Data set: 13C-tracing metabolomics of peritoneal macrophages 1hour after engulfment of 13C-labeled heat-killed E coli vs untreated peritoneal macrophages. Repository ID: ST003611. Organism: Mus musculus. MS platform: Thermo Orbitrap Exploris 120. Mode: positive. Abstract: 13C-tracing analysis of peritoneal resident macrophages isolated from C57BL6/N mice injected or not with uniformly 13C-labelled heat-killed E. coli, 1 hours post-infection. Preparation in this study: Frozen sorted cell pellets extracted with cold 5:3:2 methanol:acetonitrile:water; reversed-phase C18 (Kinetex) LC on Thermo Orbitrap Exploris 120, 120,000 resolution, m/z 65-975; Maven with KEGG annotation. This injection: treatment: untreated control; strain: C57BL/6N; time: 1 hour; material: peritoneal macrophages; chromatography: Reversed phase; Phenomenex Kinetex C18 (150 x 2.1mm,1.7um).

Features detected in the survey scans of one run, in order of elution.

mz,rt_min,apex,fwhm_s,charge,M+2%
84.045,0.56,1.5e5,2,-,-
89.107,0.56,9.6e4,2,-,-
130.086,0.56,8.3e4,1,-,-
220.202,0.56,5.4e4,3,-,-
116.071,0.57,1.1e5,2,-,-
72.081,0.57,9.9e4,2,-,-
152.947,0.57,8.6e5,1,-,-
146.165,0.57,5.4e5,4,-,-
263.146,0.57,3.2e5,3,-,-
204.957,0.57,3.0e5,1,-,-
170.958,0.57,2.6e5,1,-,-
193.974,0.57,1.9e5,1,-,-
614.300,0.57,1.9e5,2,-,-
612.882,0.57,1.8e5,1,-,-
156.077,0.57,1.8e5,2,-,-
245.186,0.57,1.6e5,2,-,-
306.894,0.57,1.0e5,2,-,-
188.176,0.57,9.7e4,2,-,-
174.160,0.57,6.0e4,2,-,-
173.079,0.57,5.5e4,2,-,-
560.872,0.57,1.0e6,1,-,-
628.859,0.57,9.0e5,1,-,-
696.847,0.57,8.0e5,1,-,-
764.834,0.57,6.1e5,1,-,-
767.843,0.57,5.4e5,1,-,-
272.944,0.57,5.4e5,1,-,-
733.849,0.57,5.3e5,2,-,-
699.855,0.57,5.0e5,1,-,-
832.822,0.57,4.5e5,1,-,-
631.868,0.57,3.9e5,1,-,-
801.836,0.57,3.8e5,1,-,-
869.824,0.57,3.6e5,1,-,-
835.830,0.57,3.4e5,1,-,-
408.919,0.57,3.4e5,1,-,-
340.932,0.57,3.1e5,1,-,-
304.895,0.57,3.0e5,1,-,-
900.809,0.57,2.8e5,1,-,-
140.068,0.57,2.5e5,4,-,-
476.907,0.57,2.4e5,1,-,-
597.874,0.57,2.3e5,1,-,-
775.829,0.57,2.2e5,1,-,-
544.895,0.57,2.2e5,1,-,-
673.848,0.57,2.2e5,1,1,-
937.812,0.57,2.0e5,1,-,-
440.870,0.57,2.0e5,1,-,-
809.823,0.57,2.0e5,1,-,-
372.883,0.57,2.0e5,1,-,-
877.810,0.57,1.7e5,1,-,-
253.910,0.57,1.6e5,1,-,-
508.858,0.57,1.5e5,1,-,-
700.357,0.57,1.2e5,1,-,-
644.833,0.57,1.2e5,2,-,-
576.845,0.57,1.2e5,1,-,-
666.363,0.57,1.1e5,1,-,-
177.061,0.57,1.1e5,1,-,-
191.077,0.57,9.6e4,1,-,-
275.891,0.57,8.4e4,2,-,-
725.860,0.57,7.9e4,1,-,-
366.197,0.57,6.8e4,2,-,-
225.915,0.57,6.6e4,1,-,-
665.862,0.58,5.2e5,1,-,-
189.160,0.58,4.2e5,2,-,-
903.818,0.58,2.6e5,1,-,-
741.836,0.58,2.5e5,1,-,-
843.817,0.58,2.2e5,1,-,-
707.842,0.58,2.2e5,1,-,-
639.855,0.58,1.4e5,1,-,-
287.070,0.58,1.4e5,1,-,-
193.131,0.58,1.4e5,2,-,-
712.820,0.58,1.4e5,1,-,-
291.193,0.58,8.4e4,1,-,-
771.353,0.58,1.2e6,1,2,-
669.372,0.58,1.1e6,1,2,-
703.365,0.58,1.1e6,1,-,-
737.359,0.58,1.0e6,1,2,-
948.807,0.58,9.9e5,1,1,-
805.347,0.58,9.3e5,1,-,-
813.333,0.58,8.3e5,1,-,-
608.869,0.58,8.3e5,1,1,-
70.542,0.58,8.0e5,1,-,-
635.378,0.58,7.9e5,1,-,-
839.340,0.58,7.9e5,1,-,-
873.334,0.58,6.7e5,1,2,-
219.083,0.58,6.5e5,1,-,-
907.328,0.58,6.0e5,1,2,-
711.353,0.58,6.0e5,1,2,-
745.346,0.58,6.0e5,1,2,-
85.651,0.58,5.7e5,1,-,-
888.806,0.58,5.6e5,1,-,-
601.384,0.58,5.1e5,1,2,-
197.101,0.58,4.8e5,1,-,-
881.321,0.58,4.6e5,1,2,-
941.322,0.58,4.3e5,1,-,-
93.205,0.58,4.3e5,1,-,-
643.365,0.58,4.2e5,1,2,-
915.315,0.58,4.0e5,1,2,-
847.327,0.58,4.0e5,1,2,-
949.309,0.58,3.4e5,1,2,-
74.319,0.58,2.4e5,1,-,-
100.759,0.58,2.4e5,1,-,-
